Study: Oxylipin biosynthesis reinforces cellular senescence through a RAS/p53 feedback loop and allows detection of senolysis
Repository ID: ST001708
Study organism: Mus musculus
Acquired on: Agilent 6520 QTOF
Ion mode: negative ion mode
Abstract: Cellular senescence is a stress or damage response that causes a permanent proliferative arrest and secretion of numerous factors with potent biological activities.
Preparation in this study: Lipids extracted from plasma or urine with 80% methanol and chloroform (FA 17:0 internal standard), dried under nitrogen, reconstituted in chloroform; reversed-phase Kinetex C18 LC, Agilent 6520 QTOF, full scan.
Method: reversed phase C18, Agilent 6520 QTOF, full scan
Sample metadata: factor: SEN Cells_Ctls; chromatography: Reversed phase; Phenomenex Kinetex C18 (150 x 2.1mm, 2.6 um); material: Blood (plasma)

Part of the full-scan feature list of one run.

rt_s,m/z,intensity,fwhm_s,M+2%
1884,594.538,8.7e2,16,-
1884,679.592,7.8e2,16,-
1885,726.542,1.7e3,28,-
1885,714.056,1.5e3,128,-
1885,110.985,1.4e3,19,-
1885,181.120,1.3e3,10,-
1885,101.024,8.9e2,8,-
1886,753.555,1.8e3,73,-
1886,800.550,1.6e3,40,-
1886,732.501,1.4e3,33,-
1886,829.524,1.3e3,12,-
1886,403.313,1.3e3,24,-
1886,780.588,1.3e3,11,-
1886,807.618,1.2e3,15,-
1886,695.424,1.2e3,9,-
1886,373.196,1.2e3,12,-
1886,724.527,1.1e3,12,-
1886,891.706,9.0e2,15,-
1886,1023.773,8.4e2,8,-
1888,328.234,2.2e3,11,-
1888,169.085,2.0e3,6,-
1888,496.265,8.0e2,12,-
1889,749.531,2.2e3,36,-
1889,779.589,2.0e3,18,-
1889,853.606,1.6e3,24,-
1889,227.166,1.5e3,8,-
1889,185.080,1.3e3,11,-
1889,800.560,1.2e3,7,-
1889,866.602,1.0e3,20,-
1889,849.642,1.0e3,12,-
1889,770.863,7.6e2,21,-
1890,133.051,1.7e3,37,-
1890,661.607,1.6e3,27,-
1890,184.177,1.1e3,27,-
1891,732.534,1.6e3,21,-
1891,690.547,1.4e3,9,-
1891,691.594,1.2e3,6,-
1891,563.525,1.0e3,8,-
1891,663.592,1.0e3,16,-
1892,870.601,1.5e3,55,-
1892,842.590,1.5e3,12,-
1892,767.551,1.4e3,19,-
1892,777.437,1.4e3,20,-
1892,717.569,1.2e3,25,-
1892,425.318,1.0e3,9,-
1892,679.577,9.8e2,8,-
1892,695.410,9.8e2,12,-
1892,991.775,9.3e2,8,-
1892,953.663,8.5e2,9,-
1892,708.518,8.5e2,6,-
1893,84.011,1.8e3,167,-
1893,549.518,1.5e3,12,-
1893,179.136,7.9e2,11,-
1894,436.285,1.2e3,21,-
1894,704.530,9.8e2,22,-
1894,718.541,8.3e2,26,-
1894,797.590,7.9e2,12,-
1895,739.527,2.1e3,35,-
1895,832.549,1.9e3,22,-
1895,288.996,1.6e3,27,-
1895,825.625,1.5e3,6,-
1895,586.335,1.4e3,15,-
1895,273.138,1.4e3,11,-
1895,840.576,1.2e3,20,-
1895,693.579,1.1e3,13,-
1895,566.342,1.0e3,26,-
1896,171.100,2.0e3,29,-
1896,791.546,1.6e3,9,-
1896,905.678,9.0e2,6,-
1897,211.133,1.3e3,9,-
1897,767.539,1.1e3,4,-
1897,563.517,1.1e3,23,-
1897,151.074,1.1e3,27,-
1897,185.962,8.0e2,26,-
1897,93.032,7.7e2,22,-
1898,498.916,1.8e3,37,-
1898,241.140,1.7e3,7,-
1898,748.390,1.6e3,15,-
1898,826.607,1.4e3,10,-
1898,623.495,1.4e3,3,-
1898,824.581,1.2e3,18,-
1898,722.533,9.8e2,9,-
1898,404.289,8.5e2,12,-
1899,257.174,1.9e3,30,-
1899,799.547,1.3e3,30,-
1899,549.526,1.3e3,12,-
1899,137.093,1.1e3,18,-
1899,608.248,1.1e3,28,-
1899,579.511,1.1e3,17,-
1900,125.095,2.1e3,28,-
1900,284.932,1.8e3,18,-
1900,143.035,1.7e3,68,-
1900,742.541,1.7e3,48,-
1900,111.080,1.7e3,7,-
1900,655.424,1.6e3,16,-
1901,598.530,2.0e3,36,-
1901,869.599,1.2e3,11,-
1901,757.573,1.2e3,24,-
1901,341.965,1.0e3,33,-
1901,835.695,9.6e2,5,-
1901,840.586,9.6e2,7,-
1901,834.551,9.0e2,6,-
1902,805.599,1.9e3,12,-
1902,167.071,1.3e3,34,-
1902,236.107,8.3e2,10,-
1903,169.086,2.3e3,15,-
1903,771.589,2.0e3,9,-
1903,758.563,8.7e2,9,-
1904,852.616,2.3e3,10,-
1904,816.563,2.3e3,30,-
1904,737.541,1.9e3,14,-
1904,831.576,1.7e3,12,-
1904,418.325,1.6e3,94,-
1904,1065.269,1.5e3,48,-
1904,665.317,1.4e3,23,-
1904,533.387,1.4e3,18,-
1904,577.522,1.2e3,11,-
1904,827.584,1.1e3,22,-
1904,525.400,8.6e2,8,-
1904,1007.785,7.9e2,10,-
1905,828.520,1.8e3,31,-
1905,875.145,1.6e3,174,-
1905,225.112,1.1e3,6,-
1905,870.621,9.7e2,23,-
1905,591.520,9.6e2,12,-
1905,114.066,9.3e2,14,-
1905,847.685,9.2e2,10,-
1905,877.738,8.0e2,11,-
1906,702.543,2.1e3,22,-
1906,690.533,8.7e2,9,-
1907,712.320,2.0e3,21,-
1907,793.570,1.5e3,8,-
1907,833.548,1.4e3,5,-
1907,770.865,8.3e2,20,-
1908,775.550,2.0e3,36,-
1909,716.523,2.0e3,25,-
1909,137.095,1.7e3,93,-
1909,677.601,1.3e3,15,-
1909,109.030,9.5e2,15,-
1909,995.075,8.8e2,38,-
1909,382.372,8.3e2,7,-
1910,852.600,1.8e3,13,-
1910,390.309,1.7e3,30,-
1910,688.501,1.6e3,27,-
1910,757.564,1.3e3,6,-
1910,821.632,1.3e3,18,-
1910,796.580,9.3e2,35,-
1910,782.544,8.4e2,18,-
1910,1122.014,8.2e2,7,-
1911,195.137,2.2e3,26,-
1911,792.557,1.5e3,22,-
1911,123.081,1.4e3,89,-
1912,330.290,1.9e3,113,-
1912,167.140,1.1e3,18,-
1912,517.357,8.3e2,8,-
1913,787.538,2.0e3,14,-
1913,796.413,1.9e3,64,-
1913,853.606,1.8e3,21,-
1913,655.419,1.5e3,14,-
1913,693.579,1.2e3,10,-
1913,539.369,1.1e3,18,-
1913,802.578,1.0e3,9,-
1913,867.590,9.7e2,9,-
1913,849.680,9.3e2,9,-
1914,110.986,1.9e3,42,-
1914,832.563,1.6e3,12,-
1914,121.064,9.4e2,27,-
1914,734.516,8.1e2,15,-
1915,381.365,2.2e3,57,-
1915,550.520,2.1e3,55,-
1915,181.121,1.3e3,11,-
1915,185.080,1.1e3,16,-
1915,185.963,9.1e2,15,-
1915,107.050,8.1e2,21,-
1916,811.533,2.0e3,26,-
1916,704.596,2.0e3,36,-
1916,792.567,1.8e3,69,-
1916,869.617,1.2e3,23,-
1917,129.088,1.6e3,8,-
1917,655.429,1.4e3,13,-
1917,311.260,1.0e3,12,-
1917,780.567,9.6e2,8,-
1918,777.563,1.6e3,42,-
1918,153.055,1.2e3,23,-
1918,425.336,1.2e3,13,-
1918,151.109,1.1e3,44,-
1918,184.177,1.1e3,21,-
1919,806.590,1.9e3,21,-
1919,737.531,1.8e3,20,-
1919,239.130,1.3e3,26,-
1919,820.584,1.3e3,14,-
1919,341.966,1.1e3,12,-
1919,331.145,1.1e3,12,-
1919,752.332,1.0e3,18,-
1919,889.761,8.2e2,5,-
1920,143.035,1.8e3,74,-
1920,241.213,1.0e3,14,-
1921,713.055,2.3e3,165,-
1921,479.431,1.4e3,16,-
1921,757.574,1.1e3,9,-
1921,841.967,1.0e3,86,-
1921,556.001,8.7e2,41,-
1921,845.786,8.2e2,6,-
1921,123.044,7.7e2,7,-
1922,787.535,2.0e3,35,-
1922,847.684,2.0e3,6,-
1922,749.538,1.9e3,10,-
1922,852.611,1.9e3,9,-
1922,257.169,1.9e3,7,-
1922,327.208,1.7e3,12,-
1922,297.239,1.5e3,7,-
1922,905.649,1.4e3,18,-
1922,821.597,1.3e3,9,-
1922,579.501,1.3e3,9,-
1922,609.470,1.2e3,8,-
1923,85.065,1.9e3,90,-
1923,195.135,1.8e3,13,-
1923,677.595,1.3e3,13,-
1923,143.104,1.2e3,102,-
1923,151.076,1.0e3,28,-
1924,791.546,1.6e3,20,-
1924,114.064,1.1e3,8,-
1924,773.022,9.6e2,37,-
1925,273.136,1.6e3,15,-
1925,725.533,1.4e3,10,-
1925,707.581,1.3e3,13,-
1925,854.571,1.3e3,10,-
1925,593.518,1.2e3,15,-
1925,849.661,9.6e2,7,-
1926,83.015,1.6e3,67,-
1926,868.612,1.4e3,18,-
1926,579.517,1.4e3,14,-
1926,165.125,1.2e3,37,-
1926,663.589,1.1e3,11,-
1926,813.548,1.1e3,9,-
1927,726.537,2.2e3,41,-
1927,549.519,1.9e3,73,-
1927,713.594,1.8e3,32,-
1927,716.528,1.8e3,15,-
1927,157.050,1.4e3,33,-
1927,1112.981,1.0e3,109,-
1927,758.558,9.8e2,9,-
1928,293.176,1.9e3,30,-
1928,749.524,1.7e3,26,-
1928,833.538,1.6e3,16,-
1928,807.624,1.5e3,8,-
1928,492.359,1.2e3,33,-
1928,877.708,1.2e3,12,-
1928,1065.268,1.1e3,14,-
1928,679.591,1.1e3,11,-
1928,724.534,9.9e2,8,-
1928,194.989,8.5e2,9,-
1929,155.105,2.3e3,176,-
1929,845.635,1.8e3,12,-
1929,703.570,1.0e3,9,-
1929,801.609,1.0e3,12,-
1929,224.029,9.6e2,51,-
1929,935.112,8.0e2,19,-
1930,304.235,1.7e3,39,-
1930,715.052,1.2e3,20,-
1930,777.679,9.9e2,24,-
1930,147.069,8.8e2,16,-
1931,721.509,2.3e3,44,-
1931,831.584,1.7e3,9,-
1931,826.590,1.7e3,32,-
1931,297.234,1.7e3,6,-
1931,315.146,1.5e3,15,-
1931,839.584,1.4e3,7,-
1931,876.146,1.3e3,47,-
1931,921.707,1.1e3,9,-
1932,221.156,1.9e3,9,-
1932,1055.949,1.9e3,96,-
1932,381.359,1.7e3,11,-
1932,181.155,1.2e3,30,-
1932,509.435,9.5e2,9,-
1932,177.042,9.1e2,13,-
1932,907.698,9.0e2,16,-
1933,771.606,1.9e3,8,-
1933,165.091,1.4e3,49,-
1933,93.033,1.1e3,20,-
1933,633.591,1.0e3,21,-
1933,1122.007,1.0e3,11,-
1933,648.511,9.3e2,9,-
1933,433.333,8.3e2,9,-
1934,837.558,1.7e3,28,-
1934,829.514,1.4e3,14,-
1934,868.600,1.3e3,9,-
1934,724.520,1.1e3,8,-
1934,871.576,1.1e3,15,-
1934,867.607,1.1e3,17,-
1935,325.240,2.0e3,25,-
1935,777.560,1.9e3,11,-
1935,769.553,1.0e3,26,-
1935,282.251,9.5e2,30,-
1935,455.312,8.2e2,15,-
1936,80.966,2.4e3,67,-
1936,495.272,1.1e3,13,-
1936,493.425,1.0e3,9,-
1936,98.036,9.0e2,11,-
1937,863.618,2.4e3,14,-
1937,313.082,2.2e3,67,-
1937,836.547,2.1e3,55,-
1937,887.564,2.1e3,47,-
1937,825.621,2.1e3,25,-
1937,288.996,1.6e3,21,-
1937,1036.990,1.5e3,27,-
1937,833.561,1.2e3,6,-
1937,991.791,1.0e3,14,-
1937,770.862,8.2e2,8,-
1938,221.153,1.7e3,9,-
1938,279.093,1.1e3,20,-
1938,439.330,8.8e2,13,-
1939,143.069,2.1e3,72,-
1939,139.109,2.0e3,121,-
1939,791.553,1.6e3,14,-
1939,109.065,1.5e3,155,-
1939,185.081,1.3e3,10,-
1939,773.022,9.3e2,9,-
1939,997.076,8.4e2,120,-
1939,173.079,8.1e2,6,-
1939,523.412,7.8e2,7,-
1940,655.425,1.2e3,7,-
1940,691.603,1.0e3,7,-
1941,284.931,1.9e3,70,-
1941,806.593,1.8e3,15,-
1941,777.549,1.5e3,8,-
1941,184.179,1.2e3,30,-
1941,821.662,8.7e2,9,-
1942,183.067,1.4e3,42,-
1942,794.570,1.4e3,16,-
1943,368.360,2.2e3,87,-
1943,737.550,1.8e3,22,-
1943,753.547,1.7e3,24,-
1943,748.391,1.4e3,31,-
1943,677.568,1.3e3,7,-
1943,877.143,1.3e3,159,-
1943,734.518,8.4e2,20,-
1944,714.056,1.4e3,45,-
1944,1055.927,1.3e3,9,-
1944,425.329,1.2e3,11,-
1944,889.742,7.9e2,11,-
1945,153.091,2.3e3,55,-
1945,110.988,2.3e3,14,-
1945,211.132,1.9e3,7,-
1945,716.524,1.8e3,8,-
1945,125.095,1.8e3,59,-
1945,325.240,1.8e3,9,-
1945,644.575,1.7e3,113,-
1945,167.071,1.4e3,49,-
1945,1112.979,1.1e3,51,-
1946,507.476,2.2e3,6,-
1946,721.508,2.0e3,14,-
1946,241.143,2.0e3,13,-
1946,808.399,2.0e3,15,-
1946,811.547,1.6e3,9,-
1946,888.573,1.2e3,49,-
1946,768.388,1.1e3,12,-
1947,794.577,1.5e3,34,-
1947,167.101,1.5e3,6,-
1947,225.119,1.3e3,7,-
1947,179.108,1.2e3,24,-
1947,822.561,1.1e3,25,-
1947,691.589,1.0e3,6,-
1948,791.547,1.7e3,35,-
1948,195.130,1.7e3,10,-
1948,663.583,1.0e3,7,-
1948,209.186,8.3e2,12,-
1949,825.622,2.3e3,8,-
1949,847.673,2.1e3,21,-
1949,748.625,2.0e3,10,-
1949,297.242,1.9e3,16,-
1949,390.309,1.7e3,61,-
1949,533.391,1.7e3,9,-
1949,832.558,1.7e3,29,-
1949,460.344,1.6e3,15,-
1949,839.599,1.2e3,9,-
1949,854.568,1.1e3,15,-
1949,763.693,1.1e3,11,-
1949,800.553,1.0e3,9,-
1950,95.050,2.4e3,182,-
1950,211.135,2.1e3,13,-
1950,123.081,1.5e3,43,-
1950,771.620,1.5e3,12,-
1950,169.155,9.8e2,40,-
1951,492.327,1.7e3,76,-
1951,89.030,1.4e3,40,-
1951,151.075,1.1e3,25,-
1952,757.576,1.5e3,14,-
1952,171.101,1.5e3,7,-
1952,905.647,1.4e3,26,-
1952,693.579,1.4e3,12,-
1952,869.606,1.3e3,18,-
1952,618.289,1.2e3,31,-
1952,833.558,1.2e3,5,-
1952,820.597,1.1e3,5,-
1952,707.574,1.1e3,10,-
1952,607.517,1.0e3,9,-
1952,187.097,9.6e2,9,-
1953,593.519,1.3e3,11,-
1953,736.542,1.2e3,9,-
